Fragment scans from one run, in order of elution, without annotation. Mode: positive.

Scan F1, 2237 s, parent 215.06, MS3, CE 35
# m/z;Intensität
196.989;186
169.086;793
118.066;29
69.881;999

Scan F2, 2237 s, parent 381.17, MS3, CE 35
# m/z;Intensität
367.166;155
364.596;268
353.505;999
319.177;471
317.473;130
268.176;296

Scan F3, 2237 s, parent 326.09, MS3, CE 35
# m/z;Intensität
281.162;426
227.065;999

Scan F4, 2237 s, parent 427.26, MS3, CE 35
# m/z;Intensität
409.365;86
400.291;83
399.127;24
382.270;25
381.284;21
350.300;31
342.318;114
340.372;27
327.548;31
326.017;309
314.316;152
281.155;64
270.273;56
227.141;347
201.152;999
198.935;137
131.034;40

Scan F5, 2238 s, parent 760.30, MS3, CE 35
# m/z;Intensität
742.298;999
732.247;521
715.408;187
714.320;139
685.343;444
661.319;970
647.025;302
643.282;401
586.042;143
568.272;156
564.025;87
559.983;79
532.284;331
522.220;109
514.212;87
500.414;78
486.710;106
449.313;148
423.476;151
420.987;136
407.134;147
379.169;76

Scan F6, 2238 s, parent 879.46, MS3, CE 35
# m/z;Intensität
862.537;50
861.383;999
842.999;54
835.374;158
818.368;191
790.214;93
778.449;315
760.442;952
749.800;80
679.306;378
647.434;90
631.377;545
613.192;68
603.546;56
584.247;54
560.184;75
532.313;174
517.906;75
500.186;92
451.160;102
435.167;68
419.036;58

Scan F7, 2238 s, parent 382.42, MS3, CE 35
# m/z;Intensität
317.929;880
313.169;999
220.191;489
194.279;446
146.802;622

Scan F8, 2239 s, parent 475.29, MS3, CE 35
# m/z;Intensität
457.441;999
388.245;834
376.349;166
374.558;179
358.168;717
357.312;380
356.245;376
330.118;135
261.323;246
259.171;113
249.078;278
248.019;195
229.075;317
228.120;156
227.251;301
201.260;113
200.115;155
199.155;78
184.242;150

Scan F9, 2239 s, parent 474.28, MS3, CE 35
# m/z;Intensität
456.217;774
439.321;49
427.945;102
387.305;76
358.131;26
357.313;999
356.295;582
339.317;167
329.333;111
314.018;57
258.767;127
256.887;26
248.105;57
247.223;149
230.101;66
229.041;345
227.916;706
227.113;248
200.438;85

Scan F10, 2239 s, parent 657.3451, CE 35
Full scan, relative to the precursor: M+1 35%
# m/z;Intensität
641.411;472
606.921;143
597.980;113
542.293;361
541.362;189
512.369;112
475.308;999
474.278;725
473.251;256
415.231;263
414.255;345
413.178;213
387.254;99
386.282;149
369.238;132
360.239;130
358.158;156
301.107;163
300.105;152
247.132;96
246.126;221
245.147;337

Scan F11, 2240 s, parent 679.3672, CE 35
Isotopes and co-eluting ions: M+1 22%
# m/z;Intensität
670.685;44
662.423;65
661.386;422
660.548;186
643.304;670
635.596;43
625.480;50
566.067;38
563.337;40
498.380;74
480.416;57
479.339;36
453.201;236
435.387;80
417.284;125
401.278;253
400.415;78
383.288;446
366.281;191
365.059;69
279.230;999
227.077;128

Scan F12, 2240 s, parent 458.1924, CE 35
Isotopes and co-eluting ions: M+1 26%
# m/z;Intensität
448.656;34
440.242;93
439.321;69
344.246;76
342.178;35
341.176;66
311.173;22
277.148;999
249.146;191
243.235;26
242.072;35
229.194;24
186.055;22

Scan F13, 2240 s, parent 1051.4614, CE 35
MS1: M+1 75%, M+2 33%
# m/z;Intensität
1034.521;221
1033.400;999
1016.374;120
1015.341;128
934.379;803
917.376;271
916.367;653
899.525;137
898.391;146
738.296;696
721.273;445
720.346;853
703.316;567
702.060;171
693.319;113
685.141;176
676.370;126
675.325;95
657.101;95
637.282;320
602.281;96
522.199;115

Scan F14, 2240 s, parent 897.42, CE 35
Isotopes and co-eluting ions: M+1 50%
# m/z;Intensität
879.453;906
861.415;122
835.828;50
778.300;480
760.429;999
750.272;80
742.406;125
697.462;442
685.298;52
679.394;87
661.255;135
649.346;204
647.314;99
643.274;48
631.351;537
621.399;55
613.415;72
566.361;78
532.240;123
465.305;65
449.332;52
429.310;53

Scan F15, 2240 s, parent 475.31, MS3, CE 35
# m/z;Intensität
457.325;348
456.201;27
388.173;73
378.334;84
376.272;100
374.162;34
358.220;999
357.273;347
356.229;199
249.179;24
247.978;31
242.882;24
230.186;154
228.951;324
228.102;220
226.986;175
210.792;25
200.043;120
199.154;78

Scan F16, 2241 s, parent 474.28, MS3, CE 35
# m/z;Intensität
456.267;910
428.349;79
387.321;32
378.143;36
377.253;107
375.314;39
359.278;108
357.270;999
356.348;342
248.176;130
247.133;77
230.245;315
229.080;215
228.050;323
227.039;187
200.208;128
184.154;63

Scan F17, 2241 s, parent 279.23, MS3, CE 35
# m/z;Intensität
260.891;85
233.176;336
182.173;999
165.303;50
71.535;65

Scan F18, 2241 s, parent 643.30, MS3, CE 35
# m/z;Intensität
625.253;38
615.273;38
597.549;26
530.231;22
417.213;999
371.002;36
236.169;64
208.141;27

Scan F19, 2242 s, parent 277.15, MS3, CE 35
# m/z;Intensität
260.086;62
249.086;999
120.032;95

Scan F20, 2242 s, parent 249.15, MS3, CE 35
# m/z;Intensität
231.138;153
213.883;36
204.085;40
186.057;999
135.990;69
119.992;74

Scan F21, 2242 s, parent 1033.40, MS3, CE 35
# m/z;Intensität
1016.477;651
1015.564;625
998.507;197
989.131;105
980.470;85
916.428;999
899.529;432
898.432;438
888.300;89
881.242;103
880.074;119
870.499;87
703.241;90
692.232;124
623.349;90
621.281;139
592.283;75
584.271;84
505.291;86
504.307;87
496.340;140
395.390;82

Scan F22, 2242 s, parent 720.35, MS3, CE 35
# m/z;Intensität
703.188;999
702.213;555
692.328;152
686.293;29
685.088;192
676.514;62
675.256;60
674.165;26
667.743;40
667.135;53
619.171;63
606.258;54
605.585;49
588.144;101
584.351;36
555.292;50
504.296;80
487.254;39
477.081;43
474.374;150
439.030;32
385.442;28

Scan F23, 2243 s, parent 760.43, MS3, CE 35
# m/z;Intensität
742.340;812
732.283;546
715.249;258
713.878;86
687.345;126
685.421;158
661.459;999
660.852;242
647.281;436
645.274;195
643.369;168
625.155;105
597.465;122
586.124;245
579.273;150
564.222;297
560.342;99
548.032;85
532.063;336
487.231;181
465.245;91
392.048;133

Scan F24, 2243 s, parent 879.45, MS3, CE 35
# m/z;Intensität
861.502;840
843.622;155
835.430;196
825.021;80
818.150;236
790.644;88
778.530;150
760.370;999
689.341;244
679.401;253
663.329;100
661.493;119
649.253;127
631.311;587
603.860;94
560.124;150
548.341;70
532.385;142
521.466;77
518.209;111
514.160;104
403.867;89

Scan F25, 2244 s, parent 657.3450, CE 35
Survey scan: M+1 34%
# m/z;Intensität
639.462;109
540.330;245
473.256;999
455.324;24
413.195;128
385.262;62
367.109;24
356.245;72
300.163;33
245.065;84
227.102;22

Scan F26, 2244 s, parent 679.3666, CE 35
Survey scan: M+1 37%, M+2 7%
# m/z;Intensität
670.217;76
662.496;46
661.403;565
660.516;176
645.909;43
643.383;719
642.566;60
562.246;43
530.330;50
498.273;107
480.250;65
479.308;46
453.208;315
435.357;75
417.176;188
401.198;293
383.238;472
366.246;255
365.244;79
338.204;42
279.133;999
226.933;83

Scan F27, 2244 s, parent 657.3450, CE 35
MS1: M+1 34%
# m/z;Intensität
650.499;51
649.869;47
641.516;270
640.898;63
606.858;63
542.372;406
541.331;140
528.145;53
475.272;999
474.236;631
473.251;245
415.255;110
414.331;126
413.332;107
386.376;52
369.332;65
358.228;52
301.053;61
300.044;49
247.117;54
246.126;85
245.130;140

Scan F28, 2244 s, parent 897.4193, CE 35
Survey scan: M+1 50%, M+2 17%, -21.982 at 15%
# m/z;Intensität
879.407;980
861.375;132
798.432;58
778.445;546
760.311;999
750.375;90
742.230;180
732.524;63
715.418;49
697.290;558
679.413;130
665.199;56
661.219;157
649.452;179
647.344;117
643.321;67
631.294;545
613.375;88
578.272;50
532.314;107
518.197;83
465.131;72

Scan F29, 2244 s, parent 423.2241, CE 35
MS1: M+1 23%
# m/z;Intensität
413.777;50
410.793;22
407.717;25
405.225;999
387.478;92
342.787;27
326.214;24
320.237;25
318.079;378
310.112;66
308.277;26
303.157;21
273.281;75
261.137;859
253.132;175
249.886;21
235.088;25
233.091;191
206.140;24

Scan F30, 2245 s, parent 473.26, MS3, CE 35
# m/z;Intensität
455.269;491
427.313;51
386.355;125
376.207;33
374.205;60
357.986;53
356.266;999
328.298;21
247.033;173
229.185;327
227.080;521
199.155;88
183.053;71

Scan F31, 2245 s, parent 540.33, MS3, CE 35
# m/z;Intensität
522.309;983
521.664;71
512.428;629
504.452;60
495.030;38
494.273;117
477.196;51
451.259;85
442.913;37
427.112;148
409.228;28
405.590;53
397.135;40
393.219;317
365.113;269
356.295;999
340.213;57
330.160;56
314.105;52
245.315;41
227.176;277
182.938;40

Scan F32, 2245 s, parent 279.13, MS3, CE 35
# m/z;Intensität
261.234;313
233.124;999
181.974;733
165.021;32

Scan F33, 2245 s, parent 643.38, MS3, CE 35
# m/z;Intensität
625.375;25
462.221;55
417.298;999
278.961;21
236.155;37
208.030;51

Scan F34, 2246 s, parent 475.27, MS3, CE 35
# m/z;Intensität
457.337;619
455.256;52
429.420;104
388.342;186
387.150;59
378.373;83
376.837;49
358.269;926
357.358;999
356.231;336
329.953;42
260.675;50
249.234;113
248.496;163
246.744;138
231.160;232
230.089;236
229.110;446
228.026;160
227.084;350
201.202;98
199.177;131

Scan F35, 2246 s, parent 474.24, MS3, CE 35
# m/z;Intensität
456.362;390
455.263;26
387.310;149
386.100;67
377.432;59
375.127;22
374.282;26
359.265;81
358.192;45
357.275;999
356.231;285
340.397;31
248.165;54
247.022;49
230.057;260
229.074;110
228.104;345
226.945;267
211.001;38
200.078;37
184.254;24

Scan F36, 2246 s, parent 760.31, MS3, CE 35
# m/z;Intensität
742.527;578
741.912;138
732.499;165
724.365;73
715.156;231
714.300;105
661.329;999
657.509;52
647.279;279
643.281;251
631.993;49
586.182;105
578.258;82
568.122;43
564.294;70
546.240;44
540.614;58
533.323;65
532.183;134
486.308;43
449.094;65
423.350;57

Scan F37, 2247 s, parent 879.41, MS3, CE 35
# m/z;Intensität
861.335;861
843.261;151
835.309;135
818.466;144
817.569;160
790.404;123
778.074;126
760.466;999
689.333;198
679.280;179
671.281;127
661.265;128
649.323;286
631.234;460
613.233;154
604.399;89
566.198;235
564.253;129
560.165;131
550.346;71
532.259;245
291.049;68

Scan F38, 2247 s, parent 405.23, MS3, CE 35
# m/z;Intensität
387.247;999
377.079;28
320.220;579
302.325;89
292.083;388
286.178;38
261.160;438
258.204;79
235.164;908
233.191;145
145.120;233

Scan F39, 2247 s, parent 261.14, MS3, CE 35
# m/z;Intensität
233.018;999

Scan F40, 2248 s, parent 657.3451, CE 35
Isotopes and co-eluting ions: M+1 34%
# m/z;Intensität
639.368;112
540.351;251
473.256;999
455.247;23
413.288;67
411.276;24
385.263;28
356.230;57
300.068;24
245.245;57
227.137;24

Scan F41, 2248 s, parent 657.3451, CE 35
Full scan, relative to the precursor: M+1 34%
# m/z;Intensität
640.430;68
639.378;114
541.286;117
540.311;265
474.289;373
473.267;999
455.282;21
414.263;31
413.127;128
411.241;26
385.220;45
358.298;24
356.229;45
300.064;31
245.222;95
227.066;38

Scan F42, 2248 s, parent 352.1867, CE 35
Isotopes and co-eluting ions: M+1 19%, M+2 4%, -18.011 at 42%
# m/z;Intensität
334.119;298
316.234;47
307.198;46
253.117;165
187.049;999
166.056;219
159.108;139
120.038;34

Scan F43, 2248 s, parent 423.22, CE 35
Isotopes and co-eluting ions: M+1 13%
# m/z;Intensität
413.675;36
405.184;999
387.344;23
318.078;477
310.178;52
292.238;48
273.109;232
261.134;423
253.147;271
235.143;47
233.211;92

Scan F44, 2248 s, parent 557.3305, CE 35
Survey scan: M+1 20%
# m/z;Intensität
548.127;24
540.417;23
539.367;31
452.386;21
355.171;999
343.221;24
316.248;188
242.109;301
225.125;28
203.046;84

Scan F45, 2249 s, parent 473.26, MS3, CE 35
# m/z;Intensität
455.352;368
427.324;64
386.205;88
376.208;70
374.267;49
358.101;54
356.230;999
328.211;24
247.043;152
229.150;328
227.088;522
199.030;91
183.125;69

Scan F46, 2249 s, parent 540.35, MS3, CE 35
# m/z;Intensität
522.372;927
512.357;796
504.457;45
494.363;301
451.389;239
427.294;355
409.324;72
406.108;138
398.256;41
393.285;507
380.046;33
365.120;200
358.614;46
358.012;63
356.151;999
340.337;92
330.315;38
314.308;28
312.066;29
293.930;47
227.067;284
201.083;28

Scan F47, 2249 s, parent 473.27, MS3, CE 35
# m/z;Intensität
455.286;481
437.191;30
427.289;80
386.170;104
376.149;49
374.363;54
356.243;999
338.246;27
328.160;57
259.112;35
246.977;166
229.110;340
227.104;469
211.058;26
199.152;101
182.987;76

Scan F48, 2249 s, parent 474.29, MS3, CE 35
# m/z;Intensität
456.289;446
428.327;62
387.173;109
386.273;38
375.107;28
357.215;999
356.130;280
248.131;113
247.073;139
230.127;119
229.250;237
228.050;402
227.039;128
200.207;42
198.990;71
183.068;21

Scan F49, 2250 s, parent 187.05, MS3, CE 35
# m/z;Intensität
159.055;999
140.933;21
71.975;42

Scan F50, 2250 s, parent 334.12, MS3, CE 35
# m/z;Intensität
317.290;419
316.006;69
306.174;34
304.893;66
298.180;24
292.373;90
289.362;37
287.315;53
276.341;28
263.094;999
235.282;208
216.977;51
186.986;28
166.032;457
120.062;44

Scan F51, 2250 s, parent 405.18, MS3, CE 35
# m/z;Intensität
387.257;687
377.349;115
376.205;27
359.480;38
341.788;54
320.315;415
317.968;22
302.102;66
300.023;34
292.181;310
286.014;42
272.347;25
261.032;181
258.160;41
235.044;999
233.130;39
206.237;23
145.109;62
120.035;76

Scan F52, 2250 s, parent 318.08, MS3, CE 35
# m/z;Intensität
289.271;26
273.025;999
261.032;143
204.990;33
119.952;129

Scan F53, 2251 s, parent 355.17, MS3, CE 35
# m/z;Intensität
338.299;226
337.230;48
327.001;38
320.413;22
310.325;38
309.445;28
292.363;24
242.047;999

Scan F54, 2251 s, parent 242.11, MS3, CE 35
# m/z;Intensität
225.072;999
213.745;42
154.833;142
131.031;71
85.998;585

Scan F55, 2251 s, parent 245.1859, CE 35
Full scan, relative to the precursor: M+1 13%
# m/z;Intensität
227.088;431
217.009;28
199.095;622
132.055;215
85.913;999

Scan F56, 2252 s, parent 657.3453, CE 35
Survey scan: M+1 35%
# m/z;Intensität
639.282;120
540.343;250
473.260;999
455.344;27
413.285;103
385.265;62
358.259;23
356.215;63
300.137;29
245.164;97
227.111;26

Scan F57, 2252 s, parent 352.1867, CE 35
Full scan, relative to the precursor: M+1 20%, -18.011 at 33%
# m/z;Intensität
334.219;273
316.150;49
307.198;21
253.091;136
221.009;21
187.041;999
166.002;232
159.093;132

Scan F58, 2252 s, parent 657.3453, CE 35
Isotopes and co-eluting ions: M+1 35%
# m/z;Intensität
640.343;83
639.329;111
541.384;99
540.264;242
520.002;45
474.349;353
473.299;999
414.293;65
413.164;212
411.188;22
386.205;24
385.197;70
368.224;22
367.277;26
358.220;39
357.292;26
356.272;55
300.062;61
255.040;33
246.143;26
245.139;178
227.062;28

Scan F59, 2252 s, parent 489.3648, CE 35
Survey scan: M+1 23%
# m/z;Intensität
482.357;112
480.010;516
471.171;999
461.367;94
459.151;218
453.320;244
441.339;390
431.419;114
425.346;90
414.410;88
407.047;183
375.888;119
374.394;387
366.104;247
358.253;130
357.308;227
352.112;301
327.406;106
313.306;90
285.273;311
261.287;95
210.893;141

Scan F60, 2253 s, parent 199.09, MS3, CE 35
# m/z;Intensität
170.721;58
85.956;999

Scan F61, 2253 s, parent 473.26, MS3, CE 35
# m/z;Intensität
455.331;321
427.241;76
386.194;98
376.101;51
374.256;50
358.217;56
356.145;999
338.307;26
247.053;114
229.141;352
227.137;489
199.125;91
183.179;53

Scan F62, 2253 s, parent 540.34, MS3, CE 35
# m/z;Intensität
522.342;999
512.406;727
504.653;57
504.027;34
494.158;135
451.411;85
427.311;112
425.160;32
406.124;169
393.161;471
365.319;146
356.289;646
348.120;24
340.255;36
338.188;52
330.090;56
314.373;46
313.324;20
250.765;21
227.015;405
183.130;25

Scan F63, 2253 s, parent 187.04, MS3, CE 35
# m/z;Intensität
159.077;999
140.842;63
114.103;22
71.801;34

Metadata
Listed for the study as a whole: food metagenome, blank sample
MS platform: LTQ-FT (Thermo Fisher Scientific)
Run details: food: Natto; organism: food metagenome
Study: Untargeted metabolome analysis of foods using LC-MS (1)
